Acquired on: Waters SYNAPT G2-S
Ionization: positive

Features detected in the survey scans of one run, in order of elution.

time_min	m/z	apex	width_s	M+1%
4.47	366.171	1.5e3	64	-
4.47	782.147	1.4e3	97	-
4.47	550.289	1.3e3	29	-
4.47	137.241	1.3e3	21	-
4.47	137.252	1.1e3	21	-
4.47	314.143	7.9e2	33	-
4.53	159.028	7.5e3	29	-
4.53	120.020	7.1e3	29	-
4.53	500.280	4.2e3	42	-
4.53	311.031	3.2e3	21	-
4.53	690.282	2.7e3	21	41
4.53	219.036	2.3e3	21	-
4.53	181.010	1.8e3	21	-
4.53	616.343	1.5e3	34	-
4.53	824.553	1.3e3	46	-
4.53	212.237	1.3e3	250	-
4.59	482.271	6.5e3	42	-
4.59	634.254	6.1e3	29	45
4.59	482.283	5.0e3	29	-
4.59	779.148	3.0e3	106	77
4.59	274.200	2.6e3	21	-
4.59	618.280	2.5e3	29	54
4.59	458.471	2.5e3	257	-
4.59	137.170	1.9e3	21	-
4.59	506.200	1.8e3	24	-
4.59	198.967	1.5e3	21	-
4.59	505.303	6.9e2	26	-
4.67	235.014	7.6e3	26	-
4.67	381.250	5.1e3	26	25
4.67	240.268	3.1e3	257	-
4.67	409.281	2.3e3	26	-
4.67	137.281	1.7e3	21	-
4.67	640.290	1.7e3	21	-
4.67	365.277	1.4e3	47	-
4.67	701.408	1.3e3	89	-
4.67	174.992	1.3e3	21	-
4.67	137.185	1.2e3	21	-
4.67	137.297	1.1e3	26	-
4.67	465.315	9.8e2	24	-
4.67	122.024	9.3e2	21	-
